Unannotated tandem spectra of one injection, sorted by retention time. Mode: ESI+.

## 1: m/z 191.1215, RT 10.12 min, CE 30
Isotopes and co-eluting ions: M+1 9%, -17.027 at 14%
strong (>30%): 105.963 146.063

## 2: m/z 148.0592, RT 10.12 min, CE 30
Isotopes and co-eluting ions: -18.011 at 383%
strong (>30%): 73.084 74.087 148.060
medium (5-30%): 82.066 89.022 91.048 116.898

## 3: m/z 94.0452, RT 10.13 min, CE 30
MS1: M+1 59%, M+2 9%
strong (>30%): 71.029
medium (5-30%): 56.968 64.056 76.011 80.035

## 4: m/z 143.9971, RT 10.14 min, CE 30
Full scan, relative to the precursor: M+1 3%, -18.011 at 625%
strong (>30%): 66.212 75.768 76.817 84.960

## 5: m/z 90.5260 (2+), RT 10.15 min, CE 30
strong (>30%): 56.965 72.081
medium (5-30%): 55.502 67.510 69.385 76.515 84.949 101.777 179.087

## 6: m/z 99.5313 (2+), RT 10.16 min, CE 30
strong (>30%): 58.029 69.034
medium (5-30%): 82.065

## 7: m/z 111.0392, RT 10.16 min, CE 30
strong (>30%): 51.912 52.978 69.030 87.994 88.877 106.005

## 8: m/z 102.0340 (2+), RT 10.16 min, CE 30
strong (>30%): 56.965 58.065 60.045 67.510 71.073 72.081 76.515 79.018 85.029
medium (5-30%): 74.096

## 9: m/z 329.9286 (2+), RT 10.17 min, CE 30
strong (>30%): 232.929 250.939
medium (5-30%): 84.960 158.927 186.922 204.933 214.918 233.932 251.942
weak (<5%): 634.337

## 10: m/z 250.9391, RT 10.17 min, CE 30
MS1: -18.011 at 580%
strong (>30%): 57.086 64.048 84.959 92.084 98.975 101.990 128.070 137.084 232.929 250.940

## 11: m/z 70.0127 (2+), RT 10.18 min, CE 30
strong (>30%): 56.965 67.510
medium (5-30%): 58.505 76.515

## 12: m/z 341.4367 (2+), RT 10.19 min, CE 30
strong (>30%): 232.928 250.939
medium (5-30%): 84.960 204.933 214.918 222.944 362.886 380.897
weak (<5%): 176.939 186.922

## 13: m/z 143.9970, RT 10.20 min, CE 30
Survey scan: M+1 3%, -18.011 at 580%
strong (>30%): 55.773 71.586 84.960

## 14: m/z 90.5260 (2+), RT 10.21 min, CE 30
strong (>30%): 56.965
medium (5-30%): 59.303 62.499 67.510 76.515 77.947 103.716 138.928 153.049 159.127

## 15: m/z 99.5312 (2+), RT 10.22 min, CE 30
strong (>30%): 58.029 69.034
medium (5-30%): 82.065

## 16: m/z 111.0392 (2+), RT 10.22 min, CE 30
strong (>30%): 87.994 101.026 106.004 213.801
medium (5-30%): 61.581 68.026 68.049 83.061 119.036 124.016

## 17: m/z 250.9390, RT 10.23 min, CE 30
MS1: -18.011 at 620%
strong (>30%): 84.960 100.929 232.929 250.938

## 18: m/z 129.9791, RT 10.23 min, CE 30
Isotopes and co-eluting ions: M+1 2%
strong (>30%): 84.045 84.960 88.953
medium (5-30%): 85.084 102.970 106.963 113.116 124.974

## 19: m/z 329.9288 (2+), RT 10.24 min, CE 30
strong (>30%): 232.928 250.939
medium (5-30%): 204.933 214.918 217.622 233.932 251.942 268.949
weak (<5%): 84.960 158.927

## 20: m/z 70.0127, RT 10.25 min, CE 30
strong (>30%): 56.965 67.510
medium (5-30%): 58.505

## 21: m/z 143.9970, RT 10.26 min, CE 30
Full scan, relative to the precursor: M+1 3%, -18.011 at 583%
strong (>30%): 53.416 55.411 58.240 59.632 68.038 86.838 91.481 114.353

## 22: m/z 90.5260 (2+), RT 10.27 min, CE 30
strong (>30%): 56.965 67.510 72.081
medium (5-30%): 52.234 55.976 59.962 61.466 63.705 77.509 98.936

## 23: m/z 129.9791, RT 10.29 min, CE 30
strong (>30%): 84.045 84.960 88.953 113.116
medium (5-30%): 60.958 85.084 102.970 106.963 124.974
weak (<5%): 84.081

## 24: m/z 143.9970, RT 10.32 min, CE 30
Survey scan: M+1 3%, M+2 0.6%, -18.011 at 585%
strong (>30%): 53.952 60.918 66.932 84.960 85.004 91.957 102.003 104.063 105.050 125.037

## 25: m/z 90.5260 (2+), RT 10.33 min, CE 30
strong (>30%): 56.965 72.081
medium (5-30%): 76.515 84.315 98.380 109.594 123.402 180.086

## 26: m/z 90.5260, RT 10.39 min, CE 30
strong (>30%): 72.081
medium (5-30%): 55.569 56.965 58.871 68.787 76.515

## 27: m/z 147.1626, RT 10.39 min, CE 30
strong (>30%): 72.081 73.084 113.116
medium (5-30%): 59.069 130.142
weak (<5%): 58.065 76.095

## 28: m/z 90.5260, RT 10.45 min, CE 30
strong (>30%): 72.081
medium (5-30%): 51.161 65.664 71.138 87.968 88.303

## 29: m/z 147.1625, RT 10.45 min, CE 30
strong (>30%): 72.081 73.084 113.116
medium (5-30%): 130.142
weak (<5%): 75.092

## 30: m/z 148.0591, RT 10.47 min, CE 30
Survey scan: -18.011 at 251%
strong (>30%): 52.029 55.055 73.084 103.038 132.125 148.060

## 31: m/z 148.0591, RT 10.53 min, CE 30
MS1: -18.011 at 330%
strong (>30%): 63.007 73.084 74.088 82.065 89.023 124.007 148.059

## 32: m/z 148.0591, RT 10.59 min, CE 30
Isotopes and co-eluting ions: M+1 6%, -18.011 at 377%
strong (>30%): 55.055 63.007 65.062 73.084 148.060

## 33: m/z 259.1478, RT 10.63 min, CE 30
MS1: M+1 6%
strong (>30%): 50.330 56.391 67.448 78.412 84.960 208.387 218.586 231.088

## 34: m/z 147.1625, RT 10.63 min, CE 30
strong (>30%): 72.081 73.084 113.116
medium (5-30%): 123.964 130.142
weak (<5%): 85.084

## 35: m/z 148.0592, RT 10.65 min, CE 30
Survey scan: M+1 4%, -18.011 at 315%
strong (>30%): 55.054 63.007 73.084 103.038 148.059

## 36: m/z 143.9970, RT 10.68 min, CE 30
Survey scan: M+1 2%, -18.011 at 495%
strong (>30%): 65.017 77.908 98.060

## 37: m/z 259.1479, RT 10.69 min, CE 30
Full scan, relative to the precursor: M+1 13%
strong (>30%): 61.473 68.181 84.960 105.225 126.361 185.403 216.166
medium (5-30%): 50.838 58.296

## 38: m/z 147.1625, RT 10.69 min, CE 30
strong (>30%): 72.081 73.084 113.116
medium (5-30%): 56.058 61.011 130.142
weak (<5%): 75.092 83.069 123.964

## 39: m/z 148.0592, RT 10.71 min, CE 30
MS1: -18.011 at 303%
strong (>30%): 55.055 63.007 98.060 148.059

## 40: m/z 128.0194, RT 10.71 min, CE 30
strong (>30%): 82.065 86.956 100.076

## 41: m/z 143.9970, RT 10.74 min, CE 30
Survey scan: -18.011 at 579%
strong (>30%): 98.060

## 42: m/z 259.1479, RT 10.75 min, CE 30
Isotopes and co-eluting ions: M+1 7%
strong (>30%): 92.915 116.057 164.096 253.948

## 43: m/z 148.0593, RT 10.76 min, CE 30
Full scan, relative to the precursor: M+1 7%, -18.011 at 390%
strong (>30%): 63.007 65.077 74.092 89.022 148.060

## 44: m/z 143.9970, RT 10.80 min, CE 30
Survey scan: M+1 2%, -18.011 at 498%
strong (>30%): 79.825 98.060

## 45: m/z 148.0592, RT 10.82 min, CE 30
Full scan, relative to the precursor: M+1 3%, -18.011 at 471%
strong (>30%): 55.055 73.084 98.060 148.060

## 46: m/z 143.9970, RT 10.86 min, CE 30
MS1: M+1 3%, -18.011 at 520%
strong (>30%): 65.079 84.959 98.061

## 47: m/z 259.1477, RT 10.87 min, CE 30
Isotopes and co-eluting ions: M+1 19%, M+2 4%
strong (>30%): 53.559 59.457 65.720 75.931 89.922 103.412 131.050 133.288 217.631 217.653

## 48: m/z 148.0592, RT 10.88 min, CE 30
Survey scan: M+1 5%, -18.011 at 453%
strong (>30%): 53.140 73.084 73.377 98.525 124.360 126.488 148.060

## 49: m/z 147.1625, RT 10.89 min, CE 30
strong (>30%): 72.081 73.084 113.115
medium (5-30%): 61.011 77.930 83.068 109.888 111.051 123.965 130.142

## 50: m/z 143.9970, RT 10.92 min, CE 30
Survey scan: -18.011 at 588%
strong (>30%): 52.834 83.460 93.379 98.060

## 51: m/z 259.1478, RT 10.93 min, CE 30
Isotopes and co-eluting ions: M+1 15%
strong (>30%): 217.551
medium (5-30%): 60.335 61.676 62.274 62.814 85.815

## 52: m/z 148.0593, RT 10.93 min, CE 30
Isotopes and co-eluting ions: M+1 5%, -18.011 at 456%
strong (>30%): 63.007 63.912 84.044 89.022 148.060

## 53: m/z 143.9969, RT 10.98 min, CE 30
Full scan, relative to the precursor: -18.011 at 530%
strong (>30%): 59.140 64.076 66.395

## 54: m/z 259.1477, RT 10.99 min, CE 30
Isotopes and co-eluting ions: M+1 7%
strong (>30%): 94.907 109.127 111.077 131.169 255.719

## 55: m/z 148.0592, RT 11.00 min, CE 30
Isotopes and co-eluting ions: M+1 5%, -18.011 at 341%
strong (>30%): 59.562 63.007 75.508 78.492 100.409 148.059

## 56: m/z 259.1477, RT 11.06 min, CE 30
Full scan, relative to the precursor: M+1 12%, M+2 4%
strong (>30%): 217.554
medium (5-30%): 51.418 54.547 59.234 151.523 180.396

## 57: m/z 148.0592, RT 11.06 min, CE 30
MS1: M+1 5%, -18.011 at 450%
strong (>30%): 55.055 63.007 82.065 148.059

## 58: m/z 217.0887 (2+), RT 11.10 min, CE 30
strong (>30%): 142.996 143.999 160.022 161.026
medium (5-30%): 57.070 58.074 95.049 96.053 106.048 217.088

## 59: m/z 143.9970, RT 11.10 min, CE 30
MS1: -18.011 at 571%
strong (>30%): 98.060 102.539

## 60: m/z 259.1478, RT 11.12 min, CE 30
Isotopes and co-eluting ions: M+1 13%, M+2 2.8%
strong (>30%): 154.969 217.553
medium (5-30%): 54.580 91.927 250.509

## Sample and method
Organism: Arabidopsis thaliana
Instrument: Thermo Q Exactive HF hybrid Orbitrap
Method: HILIC amide, positive mode
Material: plant tissue
Project: Arabidopsis Nit1 knockout metabolomics
Repository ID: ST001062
